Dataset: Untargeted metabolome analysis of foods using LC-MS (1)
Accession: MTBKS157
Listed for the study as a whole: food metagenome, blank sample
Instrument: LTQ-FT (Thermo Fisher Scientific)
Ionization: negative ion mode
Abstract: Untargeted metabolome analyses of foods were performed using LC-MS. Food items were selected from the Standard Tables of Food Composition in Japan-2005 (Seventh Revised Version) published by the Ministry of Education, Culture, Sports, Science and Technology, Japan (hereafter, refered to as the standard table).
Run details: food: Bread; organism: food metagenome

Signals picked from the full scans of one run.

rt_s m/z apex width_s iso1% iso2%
2480 916.965 8.4e3 14 93 -
2505 456.200 1.1e4 19 18 -
2513 808.902 8.0e3 14 83 -
2522 1339.719 1.8e4 15 146 -
2528 1125.590 3.7e4 11 131 -
2528 1130.606 7.2e3 14 51 -
2533 1456.759 3.9e4 20 72 36
2539 744.297 1.3e4 16 26 -
2542 609.146 7.6e3 17 27 -
2545 857.429 1.0e4 17 90 -
2553 385.114 3.8e4 22 17 -
2553 1214.571 2.4e4 14 127 -
2553 785.214 8.0e3 14 33 -
2553 484.182 6.9e3 20 30 -
2553 1281.628 6.8e3 14 64 -
2553 690.559 6.3e3 20 - -
2559 815.224 1.6e4 17 37 -
2559 690.584 7.1e3 33 - -
2559 613.854 7.0e3 33 - -
2561 1101.526 1.5e4 16 58 20
2564 1322.609 8.6e3 14 139 -
2567 848.461 2.2e4 19 35 9
2567 907.952 7.1e3 19 133 -
2572 436.224 1.9e4 17 25 -
2572 784.358 8.7e3 14 71 -
2581 947.267 1.2e4 14 38 12
2581 829.922 8.6e3 17 98 -
2581 977.278 7.0e3 14 56 -
2589 1199.123 8.2e3 14 116 -
2595 974.446 7.2e3 14 90 -
2597 1098.564 8.7e3 11 125 -
2600 769.218 1.0e4 14 30 -
2600 1301.551 7.1e3 14 56 -
2600 598.313 6.8e3 17 43 -
2603 799.230 1.2e4 17 44 15
2609 1236.589 1.3e4 15 123 -
2609 714.801 1.1e4 20 81 -
2626 1005.486 1.7e4 11 118 -
2626 322.130 1.0e4 22 16 -
2628 496.245 2.9e4 17 29 -
2634 777.859 9.7e3 14 78 -
2637 811.402 1.7e4 14 101 -
2640 899.415 8.2e3 14 47 18
2640 1319.722 6.8e3 14 80 -
2642 633.775 4.3e4 17 71 -
2654 1008.032 8.3e3 14 77 -
2656 888.467 8.1e3 14 38 -
2656 769.197 6.4e3 17 49 -
2665 663.298 2.0e4 16 29 9
2665 510.329 8.0e3 16 28 -
2673 1100.594 1.0e4 16 67 20
2678 613.877 7.8e3 13 - -
2681 1258.669 1.2e4 16 66 -
2681 1139.496 9.6e3 13 46 -
2683 964.836 8.8e3 550 - -
2683 1122.510 6.7e3 10 52 -
2686 988.995 2.7e4 13 94 -
2686 690.585 9.4e3 37 - -
2686 517.720 8.5e3 550 - -
2686 562.076 7.4e3 85 - -
2686 739.186 6.9e3 16 36 -
2686 1124.127 6.5e3 70 - -
2686 1120.626 6.4e3 104 - -
2689 613.853 8.4e3 11 - -
2689 789.234 6.6e3 13 - -
2694 843.105 9.7e3 562 - -
2694 613.875 9.1e3 13 - -
2694 614.744 8.3e3 565 - -
2694 519.215 7.7e3 85 - -
2694 1309.680 7.7e3 13 58 -
2694 612.650 6.7e3 121 - -
2696 962.255 8.0e3 565 - -
2696 750.210 7.8e3 113 - -
2696 967.430 7.2e3 104 - -
2696 959.688 6.8e3 73 - -
2696 516.976 6.6e3 82 - -
2699 663.839 1.6e4 13 77 -
2699 690.597 7.8e3 21 - -
2699 613.866 7.7e3 19 - -
2702 1328.687 1.4e4 13 77 -
2705 868.513 1.1e4 16 53 12
2707 613.852 6.4e3 27 - -
2713 752.430 1.0e4 16 45 -
2713 977.444 7.9e3 16 44 19
2713 690.574 6.8e3 19 - -
2713 613.844 6.4e3 16 - -
2721 1242.911 1.7e4 11 288 -
2721 737.192 1.2e4 17 35 -
2721 691.187 9.0e3 17 35 -
2721 690.562 6.4e3 19 - -
2724 1307.610 2.2e4 15 145 -
2726 859.391 8.2e3 15 81 -
2732 934.997 6.7e3 15 112 -
2738 637.177 9.8e3 14 31 -
2741 987.552 2.4e4 17 53 15
2767 1276.670 4.6e4 15 66 26
2773 892.402 1.1e4 18 122 -
2779 861.415 1.2e4 15 44 14
2779 512.272 9.5e3 18 26 -
2792 977.444 3.3e4 15 44 13
2792 842.949 3.3e4 12 83 -
2792 742.340 1.0e4 15 69 -
2801 1373.722 2.3e4 18 70 31
2816 1005.491 1.9e4 15 125 -
2816 993.515 7.1e3 15 106 -
2819 970.513 1.3e4 15 105 -
2828 549.167 7.9e3 12 - -
2834 885.450 7.4e3 24 43 -
2837 889.485 1.5e4 15 116 -
2837 912.488 8.7e3 15 82 -
2837 1281.600 6.4e3 9 - -
2840 907.474 6.5e3 15 105 -
2843 924.464 1.5e4 15 87 -
2843 815.390 7.0e3 18 37 -
2846 1304.936 1.4e4 15 212 -
2852 1235.642 6.3e3 15 49 25
2858 973.933 3.3e4 15 106 -
2858 950.014 1.7e4 15 98 -
2861 1020.045 1.4e4 15 137 -
2861 1043.048 1.0e4 15 119 -
2870 1323.657 2.3e4 15 66 29
2870 661.325 6.9e3 15 - -
2876 843.437 3.1e4 18 104 -
2876 738.309 9.1e3 18 37 -
2882 939.019 2.1e4 15 92 -
2882 962.021 8.7e3 15 126 -
2896 526.278 2.1e4 20 28 -
2910 1124.594 7.9e3 15 61 17
2913 773.380 2.8e4 24 38 9
2913 1176.036 8.4e3 18 142 -
2916 727.374 1.2e4 24 32 10
2923 1088.469 6.9e3 18 52 22
2935 614.331 1.1e4 27 30 5
2938 1335.210 8.9e3 15 140 -
2941 526.278 2.4e4 21 21 -
2941 938.911 7.7e3 15 103 -
2947 782.404 1.0e4 45 39 -
2950 815.390 7.9e3 15 39 -
2955 651.323 1.1e4 14 33 -
2961 1340.902 9.8e3 21 192 -
2961 1325.898 8.3e3 41 152 -
2961 1342.902 6.5e3 18 - -
2984 808.372 9.2e3 17 34 -
2987 935.989 1.8e4 15 91 -
2987 689.314 7.1e3 23 46 42
2987 690.541 6.6e3 9 - -
2987 613.815 6.4e3 12 - -
2990 699.343 3.0e4 20 37 8
2990 1271.547 1.0e4 20 202 -
2990 690.525 6.9e3 9 - -
2990 613.802 6.5e3 9 - -
2993 1286.883 2.0e4 17 216 -
2993 690.559 6.4e3 23 - -
3002 815.390 7.3e3 17 42 -
3004 660.385 8.5e3 17 35 39
3004 1268.210 7.5e3 17 147 -
3004 624.408 7.3e3 17 30 -
3013 1212.663 1.7e4 15 128 -
3035 1303.718 4.4e4 20 162 -
3040 1043.056 1.1e4 14 91 -
3043 343.213 7.5e3 29 18 -
3049 611.328 7.5e3 23 35 -
3064 1490.796 2.1e4 12 149 -
3076 557.273 9.9e3 24 24 -
3085 1000.405 3.2e4 18 50 15
3087 428.205 2.2e4 18 16 -
3093 611.328 4.1e4 21 25 4
3093 565.322 3.0e4 21 28 -
3093 601.299 8.7e3 24 24 35
3120 1089.576 1.1e4 15 128 -
3135 492.289 1.1e4 38 - -
3140 930.512 7.9e3 17 46 -
3158 691.181 9.5e3 21 43 11
3158 737.186 9.5e3 24 55 14
3167 508.232 1.0e4 21 26 -
3176 1097.084 4.1e4 18 132 -
3182 653.338 7.3e3 18 28 -
3188 373.249 2.1e4 14 21 -
3188 391.260 1.5e4 17 24 -
3188 437.266 6.6e3 17 25 -
3190 445.328 1.4e4 17 27 -
3202 343.212 7.8e3 12 22 -
3205 701.386 9.8e3 20 40 7
3237 601.334 6.6e3 36 34 -
3240 842.386 1.3e4 15 92 -
3240 555.329 8.6e3 39 25 -
3243 591.305 7.2e3 42 35 29
3246 465.297 6.5e3 36 27 -
3246 812.544 6.5e3 795 - -
3249 1055.567 7.5e3 21 126 -
3258 628.346 1.0e4 21 32 -
3261 421.271 9.4e3 33 24 -
3264 357.255 1.8e4 18 19 -
3264 544.289 7.6e3 18 27 -
3267 1146.620 4.0e4 18 134 -
3270 755.370 2.0e4 14 32 8
3270 709.365 9.5e3 14 33 -
3287 1333.701 2.1e4 20 177 -
3290 539.333 4.5e4 35 26 -
3290 585.339 3.5e4 37 27 -
3290 449.302 2.4e4 35 27 3
3290 1240.651 2.3e4 20 152 -
3290 431.291 1.1e4 37 25 -
3316 508.268 6.5e3 18 20 -
3322 447.260 9.0e3 18 25 -
3322 596.320 7.1e3 21 24 -
3337 394.279 2.3e4 8 14 -
3360 443.312 2.2e4 18 22 -
3360 397.307 2.1e4 18 19 -
3363 757.386 1.5e4 18 33 9
3363 461.276 8.4e3 20 30 -
3363 711.381 8.0e3 18 34 -
3378 596.320 1.7e4 21 28 4
3408 414.261 1.4e4 9 - -
3416 711.381 3.7e4 16 30 7
3416 440.277 1.9e4 19 22 -
3416 467.313 1.3e4 22 27 -
3416 747.358 1.3e4 16 36 28
3419 791.546 1.8e4 16 49 27
3456 404.273 6.9e3 9 - -
3465 329.233 4.1e4 17 15 -
3465 492.159 7.2e3 17 17 28
3465 466.266 7.1e3 17 17 -
3471 510.284 2.6e4 17 20 -
3471 315.218 1.6e4 17 18 -
3471 596.321 1.4e4 20 25 -
3483 635.328 7.1e3 21 27 -
3489 572.321 1.1e4 18 26 -
3492 598.336 3.1e4 18 26 3
3492 568.362 7.9e3 497 - -
3492 581.167 6.8e3 18 37 -
3495 491.286 1.2e4 18 20 -
3498 528.294 7.0e3 21 26 -
3501 757.386 1.1e4 18 30 7
3501 711.381 6.8e3 18 37 -
3534 547.313 1.2e4 18 24 -
3534 593.318 9.2e3 18 28 -
3537 572.321 7.3e3 18 24 -
3540 403.270 6.6e3 34 22 -
3543 510.284 1.7e4 20 23 -
3543 538.315 1.2e4 17 26 -
3546 588.307 1.2e4 20 26 32
3551 880.556 2.3e4 16 40 11
3551 327.210 6.9e3 23 34 -
3554 454.080 6.5e3 25 - -
3556 709.362 2.8e4 12 42 7
3556 417.114 1.9e4 15 19 34
3556 1037.588 1.2e4 12 48 28
3556 229.145 1.1e4 20 14 -
3556 427.143 1.1e4 15 18 -
3556 507.281 1.0e4 20 24 -
3556 381.137 8.3e3 15 - -
3556 613.856 8.3e3 17 - -
3556 562.955 7.7e3 28 - -
3556 614.744 7.6e3 28 - -
3556 669.334 7.2e3 12 33 -
3556 750.211 7.2e3 31 - -
3556 747.096 7.0e3 25 - -
3556 516.977 6.8e3 25 - -
3556 789.234 6.4e3 12 - -
3558 677.425 2.8e4 17 41 6
3558 1029.786 1.2e4 22 67 19
3558 211.134 9.7e3 20 14 -
3558 964.836 9.4e3 28 - -
3558 613.863 9.3e3 20 - -
3558 517.721 9.0e3 25 - -
3558 519.215 8.9e3 25 27 17
3558 962.256 8.8e3 25 - -
3558 416.106 8.7e3 25 - -
3558 843.105 8.7e3 28 - -
3558 562.076 8.5e3 28 - -
3558 690.592 8.2e3 25 - -
3558 309.207 7.8e3 20 14 -
3558 708.354 7.6e3 17 - -
3558 1032.750 7.4e3 22 62 24
3558 967.429 7.0e3 25 - -
3558 745.338 6.9e3 9 38 25
3558 679.400 6.8e3 20 34 -
3560 1021.615 1.3e4 17 59 17
3560 452.083 8.3e3 25 41 -
3560 363.194 7.2e3 20 - -
3560 613.845 6.5e3 28 - -
3563 613.830 7.8e3 17 - -
3576 361.286 3.5e4 19 - -
3579 425.302 2.3e4 20 22 -
3579 379.297 1.0e4 19 25 -
3579 415.273 8.2e3 22 24 37
3587 596.320 1.4e4 23 31 -
3590 429.333 6.8e3 20 20 -
3633 598.336 3.0e4 18 23 4
3654 594.378 1.3e4 125 - -
3657 787.531 2.0e4 791 23 5
3657 549.328 1.0e4 18 33 -
3657 595.333 1.0e4 18 26 -
3661 748.568 2.6e4 133 17 -
3664 719.534 9.1e3 133 40 -
3673 751.532 1.9e4 130 23 -
3675 776.544 7.3e3 135 48 -
3678 492.127 6.9e3 125 - -
3689 331.249 1.2e4 17 23 -
3696 387.192 6.8e3 18 - -
3698 419.129 8.2e3 23 - -
3701 585.305 1.2e4 13 - -
3701 552.472 9.0e3 9 - -
3701 424.979 7.7e3 9 - -
3703 743.427 7.9e3 29 - -
3703 397.221 7.0e3 24 - -
3707 329.224 4.5e4 22 - -
3707 549.329 2.4e4 17 - -
3707 703.439 8.5e3 33 - -
3709 684.436 2.4e4 24 - -
3709 1381.083 2.0e4 23 - -
3709 454.098 1.9e4 37 - -
3709 394.610 1.9e4 24 - -
3709 332.386 1.8e4 8 - -
3709 326.133 1.7e4 24 - -
3709 424.964 1.7e4 24 - -
3709 595.334 1.3e4 19 47 -
3709 1064.611 9.7e3 17 - -
3711 920.765 2.2e4 20 - -
3711 326.153 2.1e4 18 - -
3711 561.637 1.9e4 24 - -
3711 329.254 1.5e4 24 - -
3711 878.613 1.0e4 39 - -
3711 660.436 8.0e3 16 - -
3711 329.266 7.5e3 26 - -
3711 329.285 7.4e3 14 - -
3711 424.956 7.0e3 18 - -
3713 747.094 4.5e4 22 - -
3713 1120.624 4.5e4 20 - -
3713 959.687 4.5e4 22 - -
3713 677.028 4.5e4 22 - -
3713 659.448 4.3e4 20 36 26
3713 516.976 4.3e4 24 - -
3713 748.649 4.2e4 26 - -
3713 560.325 4.2e4 26 - -
3713 561.199 4.2e4 24 - -
3713 552.473 4.0e4 16 - -
3713 675.756 3.7e4 26 - -
3713 1127.652 3.6e4 18 - -
3713 1125.887 3.3e4 18 - -
3713 424.981 3.2e4 12 - -
3713 483.075 2.3e4 24 - -
3713 483.725 2.3e4 22 - -
3713 615.798 2.3e4 24 - -
3713 1129.423 2.3e4 18 - -
3713 332.370 2.3e4 22 - -
3713 674.488 2.1e4 26 - -
3713 520.718 2.1e4 22 - -
3713 502.249 2.0e4 24 - -
3713 966.132 2.0e4 22 - -
3713 519.590 1.9e4 24 78 -
3713 480.494 1.9e4 24 - -
3713 326.137 1.9e4 24 - -
3713 329.246 1.9e4 24 - -
3713 751.779 1.9e4 20 - -
3713 332.389 1.9e4 24 - -
3713 518.093 1.8e4 24 - -
3713 311.223 1.8e4 22 - -
3713 450.508 1.7e4 26 - -
3713 659.513 1.6e4 20 - -
3713 564.724 1.6e4 26 - -
3713 840.150 1.5e4 20 - -
3713 329.251 1.4e4 22 - -
3713 451.073 1.4e4 24 - -
3713 750.994 1.3e4 22 - -
3713 517.596 1.3e4 20 - -
3713 329.209 1.3e4 22 - -
3713 960.969 1.3e4 22 - -
3713 1118.882 1.3e4 24 - -
3713 480.815 1.3e4 26 - -
3713 480.173 1.2e4 22 - -
3713 844.094 1.2e4 28 - -
3713 1042.643 1.1e4 16 - -
3713 368.316 1.1e4 24 - -
3713 318.033 1.1e4 16 - -
3713 1047.629 1.0e4 28 - -
3713 329.260 1.0e4 24 - -
3713 957.133 1.0e4 32 - -
3713 659.415 9.7e3 18 55 -
3713 520.970 9.4e3 26 - -
3713 659.393 8.6e3 18 - -
3713 659.539 8.4e3 24 - -
3713 659.560 8.3e3 16 - -
3713 662.712 7.1e3 18 - -
3715 673.226 3.6e4 22 - -
3715 1122.373 3.4e4 18 - -
3715 481.136 3.3e4 22 - -
3715 394.625 3.1e4 18 - -
3715 563.838 3.0e4 26 - -
3715 610.570 3.0e4 22 - -
3715 552.464 2.9e4 22 - -
3715 839.170 2.7e4 26 - -
3715 1381.119 2.7e4 18 - -
3715 394.616 2.6e4 24 - -
3715 332.384 2.5e4 24 - -
3715 326.141 2.5e4 20 - -
3715 518.466 2.4e4 22 - -
3715 482.104 2.4e4 24 - -
3715 613.696 2.3e4 26 - -
